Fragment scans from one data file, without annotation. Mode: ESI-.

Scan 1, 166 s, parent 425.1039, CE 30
96.8595   1.000
151.0727   0.297
357.1165   0.584

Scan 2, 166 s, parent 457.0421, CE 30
72.4698   0.604
96.8588   1.000

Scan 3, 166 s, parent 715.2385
715.2398   1.000

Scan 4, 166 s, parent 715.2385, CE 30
151.0731   0.461
357.1150   1.000

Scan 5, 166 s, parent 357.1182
159.0270   0.156
160.0298   0.007
177.0374   0.058
339.0701   0.247
340.0725   0.030
357.1184   1.000

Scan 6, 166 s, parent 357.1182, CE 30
71.0112   0.015
96.8584   0.024
107.0837   0.022
109.0630   0.020
151.0734   0.989
177.0524   0.155
195.0638   0.082
357.1167   1.000

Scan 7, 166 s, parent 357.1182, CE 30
151.0735   0.696
177.0525   0.106
195.0626   0.065
357.1169   1.000

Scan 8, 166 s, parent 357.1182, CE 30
96.8599   0.340
151.0732   1.000
357.1153   0.906

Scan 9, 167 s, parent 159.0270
159.0270   1.000

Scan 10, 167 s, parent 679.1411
679.1417   1.000

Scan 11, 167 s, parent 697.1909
159.0270   0.156
177.0374   0.058
337.0553   0.204
338.0582   0.026
339.0701   0.247
340.0725   0.030
357.1184   1.000
358.1199   0.173
359.1214   0.022
425.1041   0.012
457.0421   0.012
697.1915   0.030

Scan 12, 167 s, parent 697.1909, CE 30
177.0375   1.000

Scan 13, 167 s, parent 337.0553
159.0270   0.762
160.0298   0.032
177.0374   0.282
178.0401   0.014
337.0553   1.000

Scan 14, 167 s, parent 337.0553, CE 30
115.0373   0.069
133.0266   0.564
141.0158   0.111
159.0268   1.000
177.0157   0.253

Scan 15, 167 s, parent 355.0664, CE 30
72.4059   1.000
96.8635   0.723

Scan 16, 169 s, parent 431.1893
323.0754   0.952
324.0793   0.139
431.1895   1.000

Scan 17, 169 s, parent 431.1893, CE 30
72.8681   1.000

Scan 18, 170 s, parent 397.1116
397.1118   1.000

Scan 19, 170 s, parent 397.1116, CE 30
96.8630   0.532
123.0425   0.536
145.0110   0.959
207.1012   0.934
353.1221   1.000

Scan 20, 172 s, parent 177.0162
177.0163   1.000

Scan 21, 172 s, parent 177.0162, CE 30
57.0323   0.039
71.0480   0.027
72.9908   0.029
92.9930   0.019
95.0480   0.018
96.8583   0.047
97.0266   0.067
105.0317   0.104
113.0215   0.195
115.0372   0.120
131.0317   0.089
133.0265   0.343
141.0165   0.127
159.0269   1.000
177.0153   0.077

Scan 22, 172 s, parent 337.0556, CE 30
123.0428   0.286
133.0267   1.000
159.0265   0.847
177.0167   0.353

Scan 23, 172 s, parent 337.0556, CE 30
133.0266   1.000
159.0271   0.538

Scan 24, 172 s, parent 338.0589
337.0560   1.000
338.0595   0.121

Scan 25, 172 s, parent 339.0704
177.0163   0.040
337.0560   0.624
339.0705   1.000

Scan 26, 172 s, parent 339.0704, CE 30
96.8590   0.078
159.0270   0.703
177.0374   1.000

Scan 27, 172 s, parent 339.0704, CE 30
72.1880   0.598
96.8580   0.850
159.0270   0.910
177.0374   1.000

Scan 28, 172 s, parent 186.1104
186.1105   1.000

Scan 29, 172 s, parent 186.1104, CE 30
96.8600   0.084
125.0941   1.000
142.1202   0.078
186.1105   0.732

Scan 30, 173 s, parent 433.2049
337.0911   0.460
338.0957   0.078
433.2050   1.000

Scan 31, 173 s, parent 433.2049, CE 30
299.9907   0.210
300.9967   1.000

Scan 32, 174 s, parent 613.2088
613.2083   1.000

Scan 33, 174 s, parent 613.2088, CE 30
96.8575   1.000
96.8644   0.396

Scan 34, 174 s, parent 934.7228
933.7128   0.042
934.7217   1.000

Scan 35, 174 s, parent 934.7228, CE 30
275.0174   0.090
300.9962   1.000
301.9996   0.099
897.0242   0.075

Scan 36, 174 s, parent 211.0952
211.0953   1.000

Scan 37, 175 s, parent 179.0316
129.0160   0.167
133.0109   0.138
147.0269   1.000
148.0300   0.037
177.0371   0.230
179.0316   0.322

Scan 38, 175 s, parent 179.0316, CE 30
90.9954   0.164
134.9855   0.344
135.0423   1.000
179.0325   0.175

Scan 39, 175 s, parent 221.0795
221.0795   1.000

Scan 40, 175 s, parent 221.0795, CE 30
151.0373   0.237
221.0794   1.000

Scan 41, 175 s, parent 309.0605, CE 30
85.0269   0.038
96.8626   0.048
101.0220   0.031
103.0373   0.037
129.0163   0.482
147.0268   1.000

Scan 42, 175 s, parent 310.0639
129.0160   0.167
133.0109   0.138
147.0269   1.000
148.0300   0.037
177.0371   0.230
179.0316   0.322
180.0352   0.025
265.0709   0.059
307.0453   0.172
308.0483   0.024
310.0639   0.346

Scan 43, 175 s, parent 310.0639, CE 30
147.0276   1.000

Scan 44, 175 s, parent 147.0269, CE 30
85.0269   0.178
96.8591   1.000
129.0157   0.469

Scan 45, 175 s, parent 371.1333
129.0160   0.045
133.0109   0.037
147.0269   0.266
148.0300   0.010
177.0371   0.061
179.0316   0.086
265.0709   0.016
307.0453   0.046
309.0607   0.826
310.0639   0.092
311.0464   0.011
371.1333   1.000

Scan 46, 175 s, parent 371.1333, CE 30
96.8568   0.116
96.8639   0.095
165.0890   1.000
191.0690   0.102
371.1324   0.843

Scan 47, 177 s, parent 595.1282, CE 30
300.0251   1.000

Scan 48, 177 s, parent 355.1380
355.1381   1.000

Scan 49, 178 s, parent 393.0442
393.0444   1.000

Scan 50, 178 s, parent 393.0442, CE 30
169.0125   1.000

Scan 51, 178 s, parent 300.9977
300.9979   1.000

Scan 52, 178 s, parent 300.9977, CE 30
96.8608   0.093
300.9969   1.000

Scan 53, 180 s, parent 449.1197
206.0798   0.102
207.0844   0.011
207.0997   0.050
369.1542   0.680
370.1568   0.095
371.1604   0.014
413.1436   1.000
414.1463   0.146
415.1557   0.049
449.1197   0.069

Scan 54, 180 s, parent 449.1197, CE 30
72.5824   0.709
96.8605   1.000

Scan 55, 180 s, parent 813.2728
206.0798   0.102
207.0844   0.011
207.0997   0.050
369.1542   0.680
370.1568   0.095
371.1604   0.014
413.1440   1.000
414.1463   0.146
415.1557   0.049
449.1203   0.069
450.1213   0.011
451.1183   0.019
459.1495   0.372
460.1519   0.066
461.1522   0.013
481.1306   0.061
482.1345   0.013
609.1437   0.219
610.1437   0.054
611.1461   0.013
813.2734   0.083

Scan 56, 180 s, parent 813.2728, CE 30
399.1275   1.000

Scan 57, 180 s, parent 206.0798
206.0798   1.000

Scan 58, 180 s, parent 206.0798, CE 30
58.0278   0.164
70.0275   0.075
91.0527   0.072
96.8576   0.298
96.8644   0.116
147.0420   0.344
164.0684   1.000
206.0793   0.270

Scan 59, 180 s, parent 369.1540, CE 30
96.8595   0.158
101.0579   0.075
123.0421   0.962
139.1106   0.059
163.1096   0.061
207.1000   1.000

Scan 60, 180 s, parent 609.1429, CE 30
72.5227   1.000
96.8571   0.953
